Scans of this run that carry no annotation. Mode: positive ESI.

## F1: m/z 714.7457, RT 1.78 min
+++ >33%: 122.925; 190.912; 258.899; 274.873 | ++ 8-33%: 206.886; 242.925 | + <8%: 55.080; 78.001; 91.890; 198.931; 214.914; 290.847; 296.037; 326.884; 342.861; 394.874; 410.848

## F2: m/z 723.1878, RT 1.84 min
+++ >33%: 261.028; 321.050; 381.070; 399.081; 441.091 | ++ 8-33%: 279.039; 291.039; 351.060 | + <8%: 109.114; 126.155; 152.958; 243.019; 273.028; 643.294

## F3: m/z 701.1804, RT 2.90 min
+++ >33%: 362.084 | ++ 8-33%: 185.043; 200.032 | + <8%: 150.063; 185.140; 495.088

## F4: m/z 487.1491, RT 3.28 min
+++ >33%: 321.100; 339.111; 441.143 | ++ 8-33%: 158.996; 177.007; 381.120; 459.155; 487.148 | + <8%: 98.977; 219.018; 223.754; 258.029; 279.090; 297.100

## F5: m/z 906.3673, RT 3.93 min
+++ >33%: 147.044 | ++ 8-33%: 165.054; 309.098; 436.223; 906.367 | + <8%: 127.039; 192.177; 291.087; 348.125; 419.198; 436.277; 744.316; 746.936

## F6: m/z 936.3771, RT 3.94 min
+++ >33%: 177.055 | ++ 8-33%: 195.065; 321.097; 339.107; 436.223; 936.375 | + <8%: 127.039; 774.322

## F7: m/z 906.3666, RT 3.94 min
+++ >33%: 147.044 | ++ 8-33%: 165.055; 291.087; 309.097; 436.223; 906.364 | + <8%: 127.039; 348.123; 419.197; 744.312

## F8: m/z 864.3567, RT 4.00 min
+++ >33%: 105.034; 436.223; 864.353 | ++ 8-33%: 127.039; 249.076; 267.086; 348.122 | + <8%: 69.034; 85.029; 97.029; 145.050; 231.065; 265.085; 347.137; 419.198; 560.051; 702.307; 825.302

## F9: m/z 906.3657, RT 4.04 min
+++ >33%: 147.044; 436.223; 906.367 | ++ 8-33%: 165.055; 309.098; 744.307 | + <8%: 146.965; 203.095; 291.087; 348.127; 436.270; 747.100

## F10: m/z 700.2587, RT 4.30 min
+++ >33%: 700.258 | ++ 8-33%: 490.168; 504.186 | + <8%: 301.050; 334.771; 408.935; 454.259

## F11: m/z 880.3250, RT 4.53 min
+++ >33%: 181.050 | ++ 8-33%: 137.059; 175.075; 199.060; 260.765; 311.128; 325.090; 343.104 | + <8%: 161.060; 493.288

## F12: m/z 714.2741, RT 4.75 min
+++ >33%: 714.276 | ++ 8-33%: 324.106; 607.629 | + <8%: 118.880; 300.309

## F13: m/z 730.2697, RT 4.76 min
+++ >33%: 730.269 | ++ 8-33%: 490.168; 504.185 | + <8%: 51.015; 61.898; 100.083; 157.932; 688.165

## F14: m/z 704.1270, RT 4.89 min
+++ >33%: 331.100; 663.096; 704.118 | ++ 8-33%: 185.043; 241.069; 338.993; 347.094 | + <8%: 113.021; 144.975; 191.996; 412.815; 506.139

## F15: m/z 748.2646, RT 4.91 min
+++ >33%: 181.050; 191.070; 209.081 | ++ 8-33%: 149.060; 167.070; 177.055; 181.085; 219.102; 223.043; 235.096; 263.091; 357.134; 385.129; 417.154 | + <8%: 153.091; 193.085; 195.065; 233.081

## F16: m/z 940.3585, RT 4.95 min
+++ >33%: 940.358 | ++ 8-33%: 490.167; 504.184 | + <8%: 298.120; 455.019; 546.146; 553.139

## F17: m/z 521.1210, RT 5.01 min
+++ >33%: 399.116; 443.106; 521.120 | ++ 8-33%: 195.053; 271.042; 273.067 | + <8%: 227.052; 357.107; 405.107; 435.120; 447.119; 477.131; 491.106

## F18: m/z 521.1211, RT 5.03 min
+++ >33%: 399.116; 443.106 | ++ 8-33%: 273.067; 521.121 | + <8%: 81.071; 91.879; 95.043; 195.054; 227.053; 239.269; 271.044

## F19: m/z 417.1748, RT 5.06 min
+++ >33%: 167.070; 181.049; 191.070 | ++ 8-33%: 173.060; 233.081; 235.097; 373.184; 387.142 | + <8%: 198.989; 297.036; 399.145

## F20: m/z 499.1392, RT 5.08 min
+++ >33%: 146.060; 251.085 | ++ 8-33%: 170.059; 188.071 | + <8%: 60.024; 109.029; 148.076; 162.185; 177.118; 247.272; 432.802

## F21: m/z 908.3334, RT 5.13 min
+++ >33%: 908.331 | ++ 8-33%: 490.168; 504.184 | + <8%: 74.079; 102.046; 108.106; 233.824; 324.107; 502.167; 520.178

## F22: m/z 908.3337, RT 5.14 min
+++ >33%: 908.331 | ++ 8-33%: 490.169; 504.183 | + <8%: 177.804; 230.117; 324.107; 394.104; 502.170; 520.186; 521.384; 606.410; 607.219; 746.969; 772.808

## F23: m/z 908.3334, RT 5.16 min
+++ >33%: 908.332 | ++ 8-33%: 490.171; 504.185 | + <8%: 155.058; 169.206; 790.439

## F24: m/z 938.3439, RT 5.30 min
+++ >33%: 938.341 | ++ 8-33%: 490.169; 504.186 | + <8%: 94.991; 258.160; 860.127

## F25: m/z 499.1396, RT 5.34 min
+++ >33%: 146.060 | ++ 8-33%: 251.085; 394.113 | + <8%: 85.029; 127.039; 188.071; 219.059; 308.114

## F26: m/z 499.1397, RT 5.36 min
+++ >33%: 146.060 | ++ 8-33%: 251.085; 308.113; 394.115 | + <8%: 53.912; 67.058; 82.073; 85.029; 109.029; 126.883; 130.066; 179.963; 219.058; 228.025

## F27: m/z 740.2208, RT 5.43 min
+++ >33%: 315.050; 432.107 | ++ 8-33%: 85.029 | + <8%: 64.036; 71.050; 125.966; 126.958; 368.226; 386.813

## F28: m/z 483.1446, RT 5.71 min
+++ >33%: 130.065 | ++ 8-33%: 172.076; 235.090; 378.118 | + <8%: 85.029; 127.039; 144.081; 203.064; 277.101; 336.707

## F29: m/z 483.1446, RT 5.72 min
+++ >33%: 130.065 | ++ 8-33%: 172.076; 235.090; 378.117 | + <8%: 64.009; 110.841; 140.889; 199.031; 221.742; 336.718; 336.756; 344.415

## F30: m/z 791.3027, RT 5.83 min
+++ >33%: 347.138; 389.148 | ++ 8-33%: 329.129; 336.718; 371.136; 415.131; 431.157 | + <8%: 70.899; 120.077; 164.090; 185.847; 186.045; 413.147; 433.141; 501.888; 519.204; 745.425; 756.612

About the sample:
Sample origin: Capparis spinosa
MS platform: Orbitrap Fusion
Run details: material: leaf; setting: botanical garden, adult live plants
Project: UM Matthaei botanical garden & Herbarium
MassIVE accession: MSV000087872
